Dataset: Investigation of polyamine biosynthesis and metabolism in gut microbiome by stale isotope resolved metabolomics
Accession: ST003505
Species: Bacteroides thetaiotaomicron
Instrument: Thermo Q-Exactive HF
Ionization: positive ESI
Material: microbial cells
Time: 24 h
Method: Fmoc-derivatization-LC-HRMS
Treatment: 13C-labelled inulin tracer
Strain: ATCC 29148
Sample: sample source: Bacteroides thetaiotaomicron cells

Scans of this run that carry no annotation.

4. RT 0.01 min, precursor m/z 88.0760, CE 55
strong (>30%): 88.0763
weak (<5%): 69.0707 70.0660

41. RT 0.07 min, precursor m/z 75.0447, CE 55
strong (>30%): 57.0343 75.0448
medium (5-30%): 56.0503 56.0585 62.9906
weak (<5%): 55.0551 57.0894 58.4627 65.5084 65.5930 65.6042

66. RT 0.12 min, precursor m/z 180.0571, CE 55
strong (>30%): 152.0622 153.0701 178.0779
medium (5-30%): 180.0571
weak (<5%): 169.0650

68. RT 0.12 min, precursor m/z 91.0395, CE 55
strong (>30%): 65.0394
medium (5-30%): 79.0216

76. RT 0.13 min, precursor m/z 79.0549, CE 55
strong (>30%): 79.0549
medium (5-30%): 53.0395 77.0392
weak (<5%): 50.0161 51.0238 62.0698 71.0141 72.0527 76.8730

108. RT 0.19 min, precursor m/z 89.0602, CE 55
strong (>30%): 57.0063 71.0136 72.9987

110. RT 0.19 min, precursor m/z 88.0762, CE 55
strong (>30%): 88.0763
weak (<5%): 81.0579

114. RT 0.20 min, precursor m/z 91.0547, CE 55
strong (>30%): 91.0548
medium (5-30%): 65.0394

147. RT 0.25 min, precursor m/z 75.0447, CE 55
strong (>30%): 57.0343 75.0448
medium (5-30%): 56.0503 56.0585 62.9905
weak (<5%): 50.9853 54.0429 58.5351 60.7973 63.0079 63.1018 65.6560 65.6835 68.2203 68.3437 68.4387 69.4703 69.5036 71.1170 71.2322 73.1391 73.4301

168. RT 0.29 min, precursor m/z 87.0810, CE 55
strong (>30%): 69.0707
medium (5-30%): 87.0813

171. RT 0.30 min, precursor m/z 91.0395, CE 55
strong (>30%): 65.0394
medium (5-30%): 79.0217

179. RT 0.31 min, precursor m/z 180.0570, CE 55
strong (>30%): 152.0622 153.0701 178.0779
medium (5-30%): 180.0571
weak (<5%): 169.0649

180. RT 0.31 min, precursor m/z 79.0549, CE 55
strong (>30%): 79.0549
medium (5-30%): 53.0394 77.0394
weak (<5%): 51.0238 51.5021 58.7507 59.8585 63.4963 77.2303 77.3466

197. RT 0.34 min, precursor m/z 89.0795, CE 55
strong (>30%): 89.0796
medium (5-30%): 71.0135 71.0498 72.0451

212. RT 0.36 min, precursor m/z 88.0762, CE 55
strong (>30%): 88.0763
weak (<5%): 69.0706 70.0659

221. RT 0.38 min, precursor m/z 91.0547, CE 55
strong (>30%): 91.0548
medium (5-30%): 65.0394

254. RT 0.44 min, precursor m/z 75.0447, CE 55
strong (>30%): 57.0343 75.0448
medium (5-30%): 56.0503 56.0584 62.9905
weak (<5%): 65.8452 68.4014 68.5081 70.6224 71.3296 71.3323 73.1384

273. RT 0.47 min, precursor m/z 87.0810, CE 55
strong (>30%): 69.0706
medium (5-30%): 65.9300 74.0399

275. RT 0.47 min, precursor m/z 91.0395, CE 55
strong (>30%): 65.0394
medium (5-30%): 79.0217

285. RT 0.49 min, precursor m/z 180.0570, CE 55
strong (>30%): 152.0622 153.0700 178.0779
medium (5-30%): 180.0572
weak (<5%): 169.0649

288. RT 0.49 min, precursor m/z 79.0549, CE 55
strong (>30%): 79.0549
medium (5-30%): 51.0238 53.0394 77.0392
weak (<5%): 50.9701 54.7666 56.8716 59.3724 60.5196 61.3169 65.3711 65.6607 68.2464 70.1759 74.3092 77.0370

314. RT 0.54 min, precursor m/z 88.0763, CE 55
strong (>30%): 88.0763
weak (<5%): 69.0707 71.0837

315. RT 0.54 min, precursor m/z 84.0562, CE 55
strong (>30%): 84.0563
medium (5-30%): 55.0551 56.0503 67.0550
weak (<5%): 53.0032 56.0584 57.0056 57.0343 57.0707 65.0395 71.1031

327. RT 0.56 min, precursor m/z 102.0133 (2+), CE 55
strong (>30%): 78.9977 97.0082
medium (5-30%): 60.9873 120.0239
weak (<5%): 102.0136

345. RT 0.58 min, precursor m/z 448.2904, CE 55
strong (>30%): 85.9386 129.0186 184.0851 304.8690 400.0551
medium (5-30%): 129.9078

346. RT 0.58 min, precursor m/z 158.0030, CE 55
strong (>30%): 78.9977 97.0081 106.9924 125.0028
medium (5-30%): 55.9352 72.9379 120.0239 128.9510
weak (<5%): 60.9873 90.9483 107.9509 125.9614 130.0082 135.9456 148.0186

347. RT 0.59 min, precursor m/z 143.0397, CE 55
strong (>30%): 56.9431 72.9379 78.9977 97.0082 113.9641 116.9724 120.0239
medium (5-30%): 55.9353 64.0799 83.8648 90.9482 102.0135 111.1237 113.8395 118.9429 118.9674 121.0076 131.9745 138.0341 139.0181

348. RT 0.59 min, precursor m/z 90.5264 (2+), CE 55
strong (>30%): 72.9378 87.0046 113.9640 115.9644 131.9744
medium (5-30%): 68.9528 71.9300 88.0048 96.0099 97.0100 98.5125 107.9508 108.9586 116.9723 117.9598 133.9749 154.9903
weak (<5%): 57.9356 77.9994 87.5065 89.0025 99.5128

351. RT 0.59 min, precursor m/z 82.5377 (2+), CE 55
strong (>30%): 55.0551 71.0299 80.0351
medium (5-30%): 56.0503 56.9656 62.0247 67.5107 71.5302 72.0286 79.0185 82.5378 91.5429 100.0249 118.0351 121.9581 148.9687
weak (<5%): 58.9987 81.0338 94.0457 101.0257 123.9550 130.9583

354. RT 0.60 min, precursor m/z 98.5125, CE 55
strong (>30%): 56.9431 56.9656 68.9529 72.9379 87.0047
medium (5-30%): 55.0107 55.9353 57.9356 70.0659 80.8695 88.0048 90.9483 96.0100 97.0100

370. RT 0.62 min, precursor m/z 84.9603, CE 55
strong (>30%): 56.9656 84.9604
medium (5-30%): 56.0503 71.9526
weak (<5%): 67.0550 69.0343

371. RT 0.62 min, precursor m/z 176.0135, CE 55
strong (>30%): 97.0081 106.9924 125.0028
medium (5-30%): 55.9352 72.9379 78.9977 90.9483 120.0239 128.9511 129.0338 130.0084 138.0344 148.0186 148.0551 157.9040 166.0655 171.0267
weak (<5%): 146.9614 147.0443 149.0232 153.0160 166.0290

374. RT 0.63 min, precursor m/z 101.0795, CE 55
strong (>30%): 78.9977 97.0081
medium (5-30%): 58.0296 60.9873 69.0342 101.0795
weak (<5%): 82.0657 98.0605

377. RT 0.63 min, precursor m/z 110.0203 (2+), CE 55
strong (>30%): 67.0550 68.9528 86.9933 100.0248 105.0038
medium (5-30%): 55.0551 67.9356 68.4531 68.9829 79.0550 81.0707 82.0145 82.0658 83.0498 93.0703 106.0045 107.4763 116.4818 118.0354 123.0144 123.0406 128.0194

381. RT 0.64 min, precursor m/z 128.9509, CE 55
strong (>30%): 97.0081
medium (5-30%): 78.9977 120.0239
weak (<5%): 55.9352 60.9873 102.0135 124.0187

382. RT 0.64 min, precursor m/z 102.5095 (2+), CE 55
strong (>30%): 78.9977 97.0081
medium (5-30%): 60.9873 120.0239

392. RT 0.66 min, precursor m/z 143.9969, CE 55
strong (>30%): 62.9299 78.9977 84.9603 97.0081 116.9723 120.0240 121.0079 121.9664 139.0182
medium (5-30%): 65.8974 75.9462 94.9074 135.0575 138.0345

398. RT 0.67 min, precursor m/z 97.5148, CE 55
strong (>30%): 55.9352 56.9431 72.9379
medium (5-30%): 56.9656 67.9526 68.9528 70.0659 87.0047 90.9484
weak (<5%): 55.9992 61.0531 78.9186 84.9191 94.1140

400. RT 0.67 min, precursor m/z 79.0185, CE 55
strong (>30%): 56.9656
medium (5-30%): 60.9873 67.5106 72.9378 76.5158 79.0186
weak (<5%): 53.0395 57.9357 58.5054 63.9984 65.5227 65.5770 65.5788 65.5984 67.0684 69.8745 73.9573 79.0219

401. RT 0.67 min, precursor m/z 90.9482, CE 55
strong (>30%): 56.9656 65.0395 72.9379 88.0049 90.9483
medium (5-30%): 50.0083 50.8952 57.9357 63.0833 68.9528 71.0199 71.9300 72.0816 84.9465 87.0047 88.0946 89.0026

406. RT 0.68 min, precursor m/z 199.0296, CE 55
strong (>30%): 174.9851
medium (5-30%): 74.0972 97.0082 125.0028 154.0737 156.9744 175.9846 176.0134
weak (<5%): 55.9352 78.9978 81.0706 83.0863 84.9604 91.0549 100.0763 106.9924 115.0546 120.0240 128.9510 153.0656 176.9819 176.9896

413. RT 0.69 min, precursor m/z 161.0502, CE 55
strong (>30%): 138.0344
medium (5-30%): 72.9379 78.9979 84.9603 97.0082 114.9713 116.9723 120.0239 146.0310 161.0504
weak (<5%): 55.9353 56.9431 90.9483 91.0548 105.0703 113.9639 115.9706 119.0860 125.0029 133.0651 133.1013 137.9870

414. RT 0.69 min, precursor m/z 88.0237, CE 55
strong (>30%): 70.0659 88.0220

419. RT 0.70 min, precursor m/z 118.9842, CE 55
strong (>30%): 58.0660 59.0738 91.0548 97.0082
medium (5-30%): 59.9311 68.9529 72.9379 76.9337 78.9978 94.9442
weak (<5%): 60.0772 60.9873 65.0395 70.8794 77.9340 78.9313 90.9484 92.0503 95.0498 102.0135 103.0547 112.9545

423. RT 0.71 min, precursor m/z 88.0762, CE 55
strong (>30%): 88.0763
weak (<5%): 60.9586 65.8947 70.0659 80.9138

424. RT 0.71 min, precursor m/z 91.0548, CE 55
strong (>30%): 56.9656 91.0548
medium (5-30%): 57.9356 65.0394 72.9378 88.0049
weak (<5%): 65.8808 65.8925 67.0803 79.0857 81.0426 89.0025

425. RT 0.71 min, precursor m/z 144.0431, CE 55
strong (>30%): 62.9299 84.9603 97.0081 116.9723 120.0239 121.9665
medium (5-30%): 57.9356 72.9378 75.9461 78.9977 86.0970 102.0135 102.8934 102.9708 103.9562 120.9811 121.0079 138.0345 139.0182 139.9880
weak (<5%): 93.9564 122.0196

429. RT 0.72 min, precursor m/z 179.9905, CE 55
strong (>30%): 152.0622 153.0700 174.9851 178.0779
weak (<5%): 156.9745 169.0650

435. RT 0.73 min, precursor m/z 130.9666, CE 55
strong (>30%): 97.0082
medium (5-30%): 60.9873 71.9301 72.9379 78.9977 89.9404 107.9509 120.0239 125.9613 130.9666
weak (<5%): 88.1127 102.0135

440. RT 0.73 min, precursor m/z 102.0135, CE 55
strong (>30%): 78.9977 97.0081
medium (5-30%): 60.9873
weak (<5%): 102.0135

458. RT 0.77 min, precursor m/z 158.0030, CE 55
strong (>30%): 78.9977 97.0081 106.9924 125.0028
medium (5-30%): 55.9353 120.0239
weak (<5%): 58.0660 60.9873 72.9379 128.9509 130.0082 148.0186

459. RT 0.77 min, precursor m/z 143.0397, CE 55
strong (>30%): 56.9430 78.9977 97.0081 120.0239
medium (5-30%): 60.9872 62.9545 63.0190 72.9379 90.9483 102.0134 102.9453 102.9711 113.9640 116.9722 138.0343

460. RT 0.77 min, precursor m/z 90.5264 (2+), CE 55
strong (>30%): 72.9379 87.0047 113.9641 131.9745
medium (5-30%): 56.9656 65.0394 68.9528 71.9300 88.0050 96.0098 97.0101 98.5127 108.9587 115.9645 116.9724 117.9600 133.9750 154.9904
weak (<5%): 87.5063 89.0026 99.5128 107.9509

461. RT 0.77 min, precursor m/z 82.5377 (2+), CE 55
strong (>30%): 55.0551 71.0298
medium (5-30%): 56.0503 56.9657 62.0246 67.5107 71.5302 72.0286 80.0351 82.5377 94.0454 100.0249
weak (<5%): 55.0186 63.1317 65.5863 71.0506 71.1025 80.0583 112.2803 118.0351 140.8372 148.9691

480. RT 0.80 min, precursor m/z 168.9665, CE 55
strong (>30%): 70.0659 71.0051 72.0452 81.0706 90.9773 95.0860 105.9634 106.8687 116.9666 133.0355

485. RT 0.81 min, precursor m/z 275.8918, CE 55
strong (>30%): 90.9774 203.1694
medium (5-30%): 60.9098 71.0440 80.8909 102.0949 145.1286 156.0881 180.8887

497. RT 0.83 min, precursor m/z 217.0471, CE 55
strong (>30%): 80.9485 105.0338 138.9948
medium (5-30%): 76.0985 129.0109 139.0061 165.2062 189.9953 190.0652 193.9990

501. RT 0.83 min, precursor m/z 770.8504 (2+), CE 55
strong (>30%): 158.9642 226.9516

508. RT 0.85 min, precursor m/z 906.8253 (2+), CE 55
strong (>30%): 158.9642 226.9515

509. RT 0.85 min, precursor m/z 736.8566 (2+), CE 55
strong (>30%): 158.9642 226.9516
weak (<5%): 304.8715

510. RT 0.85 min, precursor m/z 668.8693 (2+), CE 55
strong (>30%): 158.9642 226.9516

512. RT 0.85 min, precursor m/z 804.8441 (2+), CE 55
strong (>30%): 158.9642 226.9516
weak (<5%): 227.9550 304.8708

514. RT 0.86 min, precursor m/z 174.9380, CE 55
strong (>30%): 50.8998 97.0081 125.0027 129.0338 130.0654 132.0810 147.0440
